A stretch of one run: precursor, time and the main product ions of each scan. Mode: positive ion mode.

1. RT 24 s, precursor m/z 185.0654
# MZ	RelativeIntensity
157.069	100
185.063	52
167.076	38
149.068	32
167.057	23
121.072	15
140.042	8
154.020	7
137.071	4
138.059	4
168.080	4
85.022	4
128.982	4
159.980	4
169.080	4
98.037	3
119.059	3
142.957	3
166.051	3
128.073	3
129.069	3
145.909	3

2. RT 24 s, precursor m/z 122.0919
# MZ	RelativeIntensity
122.091	100
81.055	4
107.071	4
113.959	2

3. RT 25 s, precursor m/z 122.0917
# MZ	RelativeIntensity
122.092	100
107.069	3
107.763	2

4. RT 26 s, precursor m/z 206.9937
# MZ	RelativeIntensity
127.033	100
206.995	59
86.054	13
160.059	10
142.048	10
173.982	8
182.989	7
138.012	6
176.980	6
124.073	6
143.028	6
136.070	5
190.048	5
201.005	5
172.078	4

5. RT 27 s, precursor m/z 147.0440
# MZ	RelativeIntensity
86.055	100
147.044	53
87.038	34
119.011	19
128.067	12
104.066	6
84.042	4
137.025	4
129.014	3
130.062	2

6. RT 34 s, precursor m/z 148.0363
# MZ	RelativeIntensity
148.036	100
128.009	18
118.943	13
101.056	11
123.013	11
130.006	10
105.029	9

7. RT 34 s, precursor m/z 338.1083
# MZ	RelativeIntensity
338.107	100
164.107	24
163.034	17
144.053	15
196.956	15
241.018	13
309.145	13
272.921	12
134.010	11
162.086	11
208.093	10
309.886	10
336.167	10
162.062	9
160.947	8
172.937	8
297.123	8
315.008	8

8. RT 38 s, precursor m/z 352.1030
# MZ	RelativeIntensity
176.069	100
161.078	30
352.108	15
177.073	9
234.024	9
167.048	9
248.871	8
309.905	8
120.076	6
159.019	6
231.096	6
175.041	6
227.995	6
252.137	5
299.040	5
247.055	5

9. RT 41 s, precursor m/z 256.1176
# MZ	RelativeIntensity
256.115	100
197.040	11
85.023	10
144.096	5
133.083	2
145.095	2
239.146	2
207.007	2
95.001	1
187.028	1
231.936	1
177.104	1
239.068	1
139.069	1
164.066	1
229.050	1
254.186	1
251.100	1

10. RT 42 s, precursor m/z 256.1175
# MZ	RelativeIntensity
256.118	100
85.022	22
197.043	16
145.102	2
113.019	2
198.046	2
86.025	2
144.095	2
198.006	1
97.099	1
175.962	1
180.032	1
241.149	1
146.101	1
158.905	1
141.049	1
221.092	1
118.969	1
208.990	1
197.952	1
199.040	1

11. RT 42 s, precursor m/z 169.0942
# MZ	RelativeIntensity
169.096	100
151.048	9
148.016	9
151.079	7
126.023	6

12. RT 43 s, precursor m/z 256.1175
# MZ	RelativeIntensity
256.117	100
85.021	18
197.043	17
144.098	4
85.053	1
198.046	1
232.973	1
86.026	1
239.153	1
215.921	1
231.940	1
198.030	1
197.115	1
238.061	1
176.961	1
156.994	1
176.103	1
125.066	1
210.124	1
199.052	1
213.099	1
193.067	1

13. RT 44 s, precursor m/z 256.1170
# MZ	RelativeIntensity
256.117	100
85.023	15
197.043	11
198.046	3
176.965	2
133.080	2
138.105	2
197.135	2
241.028	2
193.085	2
186.916	1
211.060	1
197.073	1
176.045	1
144.099	1
231.017	1
239.146	1

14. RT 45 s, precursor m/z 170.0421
# MZ	RelativeIntensity
124.035	100
95.007	77
170.042	75
152.031	39
125.039	4
94.024	3
96.010	2
153.035	1

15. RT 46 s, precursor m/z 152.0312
# MZ	RelativeIntensity
124.035	100
95.005	41
152.030	11
125.048	7
89.065	6
82.059	5
133.082	5

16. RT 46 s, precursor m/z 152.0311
# MZ	RelativeIntensity
124.036	100
95.007	71
152.030	12
125.038	12
81.027	8
120.051	6
128.955	6
148.030	5
96.010	5
127.948	3
129.974	3

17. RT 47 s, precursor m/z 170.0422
# MZ	RelativeIntensity
124.035	100
170.042	68
95.007	63
152.031	42
125.038	3
153.033	2
96.010	1
94.023	1

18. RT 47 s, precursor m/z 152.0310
# MZ	RelativeIntensity
124.035	100
95.008	80
152.030	16
128.003	11
96.014	6
105.066	5
90.941	5
97.002	4
112.049	4
136.036	4
125.036	3

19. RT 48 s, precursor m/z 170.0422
# MZ	RelativeIntensity
124.035	100
170.042	68
95.007	63
152.031	37
125.038	5
96.009	2
153.035	2

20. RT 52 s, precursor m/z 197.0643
# MZ	RelativeIntensity
197.065	100
169.064	14
98.978	12
179.066	4
180.049	4
181.093	4
172.944	4
108.068	3
98.956	3
142.060	3
178.076	3
140.038	3
114.050	3
161.042	2
179.086	2
144.963	2
158.001	2
150.091	2
106.060	2

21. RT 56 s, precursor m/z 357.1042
# MZ	RelativeIntensity
181.070	100
357.106	31
223.084	13
247.081	10
355.288	10
339.089	8
163.071	6
182.071	5
246.046	5
268.884	5
180.061	5
321.089	5
182.119	4
224.084	4
182.051	4
183.122	4
284.118	3
338.846	3
167.068	3
147.073	3
334.868	3
340.091	3

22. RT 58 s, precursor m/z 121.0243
# MZ	RelativeIntensity
121.024	100
78.975	4

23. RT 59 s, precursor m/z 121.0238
# MZ	RelativeIntensity
121.024	100
93.046	7
92.045	5
96.980	5

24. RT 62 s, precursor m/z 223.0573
# MZ	RelativeIntensity
223.055	100
165.046	13
200.968	12
206.095	12
178.106	11
165.079	10
89.053	10
192.886	8
188.926	8
172.953	7
213.979	6
181.071	5
182.960	5
126.966	5
190.961	5

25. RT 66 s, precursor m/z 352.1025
# MZ	RelativeIntensity
176.068	100
177.076	10
195.179	4
344.988	4
244.983	4
177.110	4
348.964	4
175.034	4
199.017	4
179.075	3
241.047	3
270.140	3
313.031	3
335.161	3
178.081	3

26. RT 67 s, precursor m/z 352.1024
# MZ	RelativeIntensity
176.068	100
352.100	26
177.071	13
178.105	5
232.907	4
139.070	4
142.933	3
199.014	3
268.938	3
218.116	3
270.929	3
312.961	3
350.204	3
183.914	2
256.938	2

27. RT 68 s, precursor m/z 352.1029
# MZ	RelativeIntensity
176.068	100
352.103	19
177.071	11
336.059	5
304.810	5
101.054	5
250.994	4
330.175	4
253.035	4
185.133	3
214.973	3
274.891	3
174.061	3

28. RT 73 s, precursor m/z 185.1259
# MZ	RelativeIntensity
185.126	100
126.087	42
125.103	10
143.111	6
100.067	3
167.049	3
127.082	3
144.113	2
98.058	2
166.006	2
142.955	2
143.039	2
124.072	1
158.942	1
169.047	1
181.949	1
143.989	1
153.050	1
84.953	1
159.914	1
123.064	1
159.948	1

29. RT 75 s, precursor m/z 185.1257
# MZ	RelativeIntensity
185.127	100
126.088	39
125.103	16
143.114	11
163.939	2
125.055	2
149.054	1
100.054	1
114.954	1
153.931	1
144.115	1
90.924	1
103.933	1
145.921	1
121.025	1
167.129	1
161.959	1
166.038	1
167.107	1

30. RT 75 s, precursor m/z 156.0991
# MZ	RelativeIntensity
112.071	100
156.099	26
127.070	14
113.073	7
117.147	7
152.995	7
119.090	6
131.956	6
127.053	5

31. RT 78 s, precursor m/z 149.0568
# MZ	RelativeIntensity
149.055	100
105.029	15
121.060	6
130.031	6

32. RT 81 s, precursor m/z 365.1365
# MZ	RelativeIntensity
365.135	100
190.085	27
113.999	15
208.045	9
205.087	8
340.999	7
177.055	6
179.984	6
343.009	6
189.053	5
283.155	5
340.008	4
170.057	4
206.099	4
243.099	4

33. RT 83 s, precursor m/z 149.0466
# MZ	RelativeIntensity
105.030	100
125.029	75
132.038	75
106.038	53

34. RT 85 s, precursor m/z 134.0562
# MZ	RelativeIntensity
134.055	100
105.028	5

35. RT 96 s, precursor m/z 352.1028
# MZ	RelativeIntensity
176.069	100
352.103	30
177.076	5
179.114	3
199.014	3
178.072	3
340.407	3
341.792	3
233.076	2
148.070	2
326.971	2

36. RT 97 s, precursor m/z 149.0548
# MZ	RelativeIntensity
149.056	100
105.028	19
146.032	6

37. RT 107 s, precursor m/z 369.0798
# MZ	RelativeIntensity
193.046	100
369.081	38
194.048	11
187.994	7
120.078	7
192.886	7
234.011	6
151.025	6
98.983	6
283.894	6
203.052	5
230.907	5
351.116	5
353.947	5
136.920	4
142.937	4
273.093	4
339.215	4
361.036	4
194.079	4
175.076	4
367.110	4

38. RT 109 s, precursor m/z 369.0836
# MZ	RelativeIntensity
193.048	100
369.082	55
194.053	10
192.062	5
192.102	4
305.929	3
367.339	3
285.945	3
293.017	3
235.104	3
179.038	3
203.064	3
367.153	2
185.963	2
338.002	2
256.036	2
318.000	2
291.051	2
321.939	2
349.191	2
367.067	2

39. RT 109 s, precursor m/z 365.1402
# MZ	RelativeIntensity
365.135	100
243.098	15
193.044	14
340.966	12
192.108	10
165.054	10
190.083	10
76.014	9
269.047	9
191.093	9
219.062	9
175.125	9
219.033	8
247.038	7
232.853	7
334.112	7
287.249	5
355.892	5

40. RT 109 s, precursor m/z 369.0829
# MZ	RelativeIntensity
193.048	100
369.085	63
194.051	24
192.064	6
194.080	6
195.082	5
193.089	4
195.058	4
367.169	4
344.866	3
112.074	3
218.942	3
308.938	3
317.997	3
162.990	3
169.136	3
367.141	3
247.950	2
196.899	2
191.075	2
298.024	2
193.221	2

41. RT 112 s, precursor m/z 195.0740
# MZ	RelativeIntensity
195.074	100
133.073	31
177.062	21
149.072	16
185.103	12
170.963	10
135.044	9
167.069	8
134.082	7
172.935	7
155.895	7
153.079	6
170.028	6
98.977	5
178.034	5
150.074	5
172.958	5
184.061	4

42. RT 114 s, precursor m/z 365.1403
# MZ	RelativeIntensity
365.135	100
192.099	11
142.935	11
260.089	10
266.117	9
325.194	9
223.978	9
130.089	8
288.019	8
232.978	8
351.043	8
105.026	7
189.095	7
340.981	6
213.021	5
243.095	5
192.061	5

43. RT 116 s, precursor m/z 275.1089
# MZ	RelativeIntensity
275.110	100
229.043	9
259.114	9
83.040	8
234.993	8
160.026	6
234.951	6
167.140	6
256.102	6
268.930	6
112.070	5
146.078	5
195.019	5
201.005	5
252.911	5
194.082	5

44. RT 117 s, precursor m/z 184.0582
# MZ	RelativeIntensity
109.023	100
184.058	29
166.049	13
159.963	9
138.043	8
112.947	6
122.030	5
110.029	5
113.988	4
115.899	4
160.040	4
172.051	4
111.040	3
166.021	3
107.078	3
113.886	3
114.958	3
150.956	3

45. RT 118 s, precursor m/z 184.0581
# MZ	RelativeIntensity
109.024	100
184.061	47
138.052	16
141.955	14
159.968	10
110.022	4
130.961	4
107.940	4
109.097	4
165.054	4
163.001	4
165.075	3
166.045	3

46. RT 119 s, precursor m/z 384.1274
# MZ	RelativeIntensity
202.046	100
206.041	77
203.048	68
384.131	13
208.091	11
207.046	11
206.104	9
188.930	8
206.083	7
249.054	6
382.116	6
207.084	6
343.979	6
180.058	5
208.036	5
229.115	5
228.983	5
204.050	5
267.129	5
175.076	5
199.022	5
339.090	4

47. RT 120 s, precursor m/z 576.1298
# MZ	RelativeIntensity
415.081	100
397.073	44
254.035	19
416.084	13
192.030	12
236.023	11
398.072	8
327.104	7
180.063	7
371.093	7
218.011	6
210.042	5
358.060	4
328.111	3
309.097	3
395.093	3
417.087	3
399.086	2
219.014	2
345.111	2
255.031	2
383.080	2

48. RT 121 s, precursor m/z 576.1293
# MZ	RelativeIntensity
415.081	100
397.071	41
416.085	21
254.032	19
398.070	12
192.031	11
236.021	9
180.063	8
210.042	6
327.102	6
218.013	6
371.091	5
345.110	5
417.088	5
255.037	4
228.053	3
358.063	3
174.023	3
272.043	3
328.103	3
438.102	2
181.067	2

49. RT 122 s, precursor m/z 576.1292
# MZ	RelativeIntensity
415.082	100
397.072	58
416.084	27
254.033	22
236.022	19
398.078	12
218.012	11
327.101	10
192.030	8
371.094	7
210.041	6
228.053	5
180.061	5
341.062	4
433.083	4
322.012	3
417.086	3
174.022	3
328.107	3
439.091	3
358.055	3
273.042	3

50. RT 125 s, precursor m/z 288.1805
# MZ	RelativeIntensity
288.182	100
85.058	26
187.099	18
201.070	13
229.122	9
229.155	7
247.065	7
271.029	7
253.130	7
272.088	7
243.074	6
129.049	6
163.063	6
209.037	5
171.103	5
184.036	5
240.916	5
255.020	5
248.079	5
228.031	4

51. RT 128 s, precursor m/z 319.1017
# MZ	RelativeIntensity
143.067	100
141.014	10
113.018	10
144.069	7
103.033	4
101.019	4
256.101	4
241.042	3
317.128	3
97.059	2
232.976	2
234.919	2
160.057	2
187.104	2
125.058	2
150.058	2
179.029	2
270.160	2
144.046	2
155.098	2
179.064	2
278.100	2

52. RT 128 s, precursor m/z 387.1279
# MZ	RelativeIntensity
211.098	100
387.130	31
195.063	20
212.110	13
209.081	12
194.042	12
210.111	11
331.015	11
178.051	10
212.079	9
346.969	9
354.138	9
380.994	9
328.097	8
385.068	8
192.088	8
201.079	7
349.238	7
189.042	7
213.087	6
272.051	6
347.087	6

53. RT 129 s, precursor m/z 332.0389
# MZ	RelativeIntensity
149.057	100
150.063	13
122.052	5
132.012	5
174.108	5
245.070	5
169.031	5
194.121	5
156.095	4
156.119	4
219.068	4
253.099	4
257.013	4
313.085	4
163.038	4
187.040	4
203.097	4
230.999	4
279.201	4
177.054	3
247.058	3
268.080	3

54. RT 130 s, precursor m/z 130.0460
# MZ	RelativeIntensity
130.045	100
84.038	48
83.052	2
85.042	2
88.943	1

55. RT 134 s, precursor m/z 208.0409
# MZ	RelativeIntensity
113.995	100
208.040	11
179.033	8
181.042	8
175.100	8
163.013	8
106.040	7
123.045	6
146.004	5
197.005	5
85.999	5
164.106	4

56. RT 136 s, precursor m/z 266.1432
# MZ	RelativeIntensity
130.045	100
207.059	95
85.021	92
248.096	52
181.018	31
84.039	28
107.043	25
163.004	25
217.032	25
169.056	24
202.029	22
131.045	21
221.083	21
163.070	20
113.015	20
117.049	20
162.048	20
201.095	20
251.081	20
202.087	18
247.106	18
219.112	17

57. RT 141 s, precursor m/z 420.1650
# MZ	RelativeIntensity
183.079	100
246.112	17
245.077	12
224.076	9
184.084	9
360.111	8
227.095	7
244.098	7
396.999	6
214.050	5
263.042	5
229.107	5
127.143	5
242.999	5
245.040	5
137.054	4
165.067	4
189.084	4
242.138	4
303.113	4
339.049	4
211.090	4

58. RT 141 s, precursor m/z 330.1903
# MZ	RelativeIntensity
330.192	100
154.084	39
149.057	34
151.070	20
253.105	11
123.076	8
155.083	7
271.119	5
155.066	4
169.084	4
85.018	3
314.104	3
141.084	2
183.076	2
210.025	2
275.137	2
130.102	2
131.051	2
182.953	2
211.057	2
226.118	2
98.090	2

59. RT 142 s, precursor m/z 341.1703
# MZ	RelativeIntensity
341.169	100
282.095	32
339.109	27
166.089	22
163.069	19
136.074	17
165.100	16
264.080	15
137.052	10
105.025	8
147.030	7
85.018	7
164.072	7
162.053	7
167.113	6
259.115	6
325.394	6
141.017	6
211.153	6
132.097	5
258.098	5
267.068	5

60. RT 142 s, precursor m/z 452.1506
# MZ	RelativeIntensity
199.074	100
452.150	79
300.165	62
213.090	30
331.132	29
285.141	26
301.168	16
200.076	13
299.156	11
152.087	8
165.097	7
149.079	7
177.053	3
153.091	3
181.063	3
283.132	3
375.103	3
276.120	3
282.153	3
274.107	3
121.084	2
192.102	2

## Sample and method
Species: Homo sapiens
Instrument: maXis
Clinical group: healthy
Material: urine
Title: DrugMetabolism
MassIVE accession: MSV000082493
